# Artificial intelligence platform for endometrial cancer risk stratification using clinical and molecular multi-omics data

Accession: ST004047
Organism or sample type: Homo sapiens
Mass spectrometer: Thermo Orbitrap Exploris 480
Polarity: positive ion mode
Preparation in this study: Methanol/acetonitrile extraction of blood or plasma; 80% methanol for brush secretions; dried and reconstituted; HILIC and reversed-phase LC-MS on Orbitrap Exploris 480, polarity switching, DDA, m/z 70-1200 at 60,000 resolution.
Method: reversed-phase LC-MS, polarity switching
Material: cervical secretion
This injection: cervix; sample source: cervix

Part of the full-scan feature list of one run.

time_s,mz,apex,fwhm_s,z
148,208.133,1.3e6,9,1
148,70.013,2.7e6,15,-
148,420.971,5.6e5,92,-
149,128.071,7.3e5,10,-
150,182.079,8.8e5,9,-
150,104.992,2.4e6,7,-
150,72.937,1.1e6,55,-
152,344.984,1.6e6,95,-
156,355.070,3.4e6,133,-
156,225.043,5.5e5,89,-
157,163.018,9.8e5,142,-
158,70.013,2.4e6,15,-
159,79.018,5.4e6,10,-
159,373.098,8.6e5,98,-
159,193.016,8.0e5,99,-
160,371.101,4.6e6,131,-
160,111.984,1.7e6,69,-
160,299.062,8.0e5,87,-
161,149.961,5.2e5,79,-
162,79.018,5.3e6,4,-
162,150.969,2.3e6,97,-
162,231.170,2.2e6,11,1
162,104.992,2.5e6,7,-
162,175.985,1.3e6,224,-
162,72.081,6.6e5,12,-
162,253.153,5.5e5,9,-
164,80.050,1.0e6,45,-
164,439.426,5.8e5,17,-
164,84.045,7.7e5,126,-
165,292.986,5.6e5,82,-
166,79.018,4.6e6,3,-
166,91.321,9.1e5,18,-
166,903.877,5.4e5,18,-
167,113.964,1.7e6,28,-
167,919.855,1.1e6,17,1
167,859.842,9.9e5,14,1
169,104.992,2.4e6,3,-
169,803.876,6.8e5,17,-
170,284.973,7.1e5,117,-
170,356.070,1.1e6,104,-
170,354.940,8.3e5,97,-
171,88.023,1.5e6,9,-
171,496.339,1.1e6,3,-
171,357.066,6.7e5,97,-
172,372.101,1.4e6,121,-
172,72.937,1.3e6,15,-
172,104.992,2.4e6,3,-
172,217.105,2.3e6,16,1
173,195.123,6.3e5,27,-
174,79.018,5.0e6,21,-
174,132.958,4.5e6,95,-
174,223.064,2.0e6,95,-
174,72.937,1.2e6,4,-
174,177.981,5.8e5,127,-
175,268.999,1.2e6,103,-
175,174.022,5.5e5,22,-
176,272.937,7.4e5,101,-
176,157.975,1.1e6,216,-
177,104.992,2.6e6,10,-
177,102.128,1.1e6,23,-
178,278.954,1.2e6,98,-
179,496.340,6.6e5,3,-
179,70.013,1.9e6,2,-
179,72.937,1.2e6,26,-
182,113.964,1.8e6,9,-
182,90.948,1.1e6,50,-
182,191.972,1.0e6,87,-
185,113.964,1.7e6,4,-
185,70.013,2.2e6,8,-
185,88.023,1.2e6,6,-
188,104.992,2.4e6,7,-
188,80.050,1.1e6,11,-
189,253.946,1.2e6,82,-
189,186.996,9.3e5,103,-
190,70.958,5.7e5,117,-
190,113.964,2.1e6,5,-
190,118.123,1.4e6,8,-
191,104.992,2.2e6,9,-
192,195.110,7.4e5,10,-
193,113.964,2.1e6,3,-
193,88.023,1.3e6,5,-
194,88.112,6.5e5,21,-
194,159.970,5.3e5,159,-
194,290.086,3.0e6,6,1
194,136.062,2.4e6,7,1
196,118.123,1.7e6,6,-
196,84.081,8.3e5,72,-
197,111.984,2.0e6,74,-
197,171.990,7.1e5,103,-
197,348.070,5.1e5,27,-
199,113.964,2.0e6,5,-
200,157.084,1.4e6,14,-
200,174.980,6.5e5,111,-
200,578.294,5.1e6,3,3
200,462.461,1.8e6,4,2
200,616.279,1.5e6,3,3
201,433.973,4.2e6,4,2
201,434.223,3.3e6,3,-
201,559.287,2.6e6,3,3
201,462.712,1.4e6,3,-
201,585.621,1.2e6,3,3
201,419.717,1.1e6,3,-
201,142.086,9.1e5,7,-
201,540.612,6.8e5,3,3
201,434.725,6.4e5,3,-
201,480.236,5.9e5,3,3
202,419.968,8.3e5,4,-
202,153.979,1.6e6,149,-
202,279.134,9.2e5,5,-
202,496.239,5.5e5,5,2
202,155.003,5.2e5,42,-
203,130.159,2.8e6,6,1
203,466.215,1.4e6,3,-
203,465.965,1.3e6,3,2
204,620.951,6.6e5,4,3
204,367.704,9.8e5,3,-
204,489.936,9.4e5,3,-
204,444.705,9.2e5,4,2
204,152.057,8.4e5,16,-
204,306.081,5.4e5,5,-
205,296.806,7.2e5,3,-
206,682.312,5.0e6,3,3
206,187.144,3.3e6,4,1
206,512.738,2.1e6,4,-
206,88.023,1.7e6,28,-
206,689.639,9.9e5,3,3
206,502.288,1.9e6,4,3
206,444.269,1.3e6,3,2
206,531.978,1.3e6,3,-
206,517.276,1.3e6,3,-
206,593.346,1.2e6,3,-
206,87.004,1.1e6,39,-
206,644.292,1.1e6,3,-
206,542.822,7.8e5,3,2
206,481.756,5.4e5,3,-
207,296.515,2.1e6,3,3
207,612.821,1.2e6,3,2
207,843.869,7.7e5,5,-
207,325.047,7.2e5,6,-
207,362.192,6.7e5,4,-
207,400.225,5.5e5,3,-
208,170.060,2.6e6,5,1
208,249.061,2.2e6,5,1
208,303.066,2.1e6,5,-
208,159.092,2.1e6,5,-
208,144.081,1.9e6,5,-
208,600.383,1.8e6,3,-
208,300.695,1.7e6,3,2
208,319.038,1.6e6,5,1
208,118.065,1.5e6,5,-
208,416.262,1.3e6,2,-
208,265.155,1.2e6,5,-
208,132.081,9.0e5,5,-
208,287.088,8.9e5,5,-
208,532.229,8.4e5,3,2
208,408.883,8.3e5,4,-
208,261.055,8.2e5,6,-
208,412.701,6.6e5,3,-
208,709.638,6.4e5,3,-
208,328.421,5.8e5,2,-
208,341.020,5.8e5,5,-
208,458.229,5.8e5,5,3
208,130.065,5.5e5,5,-
208,160.076,5.4e5,5,-
208,583.868,5.1e5,6,-
208,70.013,3.3e6,81,-
208,535.311,3.1e6,4,3
208,74.060,1.6e6,11,-
208,586.272,6.8e5,3,3
208,295.165,6.7e5,6,-
208,330.489,5.5e5,3,-
209,674.878,3.3e6,4,2
209,452.723,2.1e6,3,-
209,438.469,1.0e6,4,-
209,324.659,7.5e5,3,-
209,573.146,6.3e5,3,-
209,505.272,5.5e5,4,3
209,566.823,5.1e5,3,-
210,181.072,3.0e6,3,-
210,207.111,2.2e6,3,-
210,450.254,1.6e6,4,3
210,185.129,1.6e6,4,-
210,583.955,1.4e6,3,3
210,438.218,1.4e6,3,2
210,444.250,1.1e6,5,3
210,290.086,9.1e5,7,-
210,417.892,7.4e5,3,3
210,486.724,6.4e5,5,-
210,624.353,5.9e5,4,-
210,488.320,5.0e5,3,-
210,296.215,4.9e6,3,2
210,417.246,4.6e6,3,1
210,591.422,2.5e6,3,1
210,120.081,2.2e6,4,-
210,176.074,1.6e6,7,-
210,180.102,1.3e6,3,-
210,245.186,1.2e6,4,-
210,590.310,1.0e6,4,2
210,551.779,9.0e5,3,2
210,640.282,8.4e5,5,3
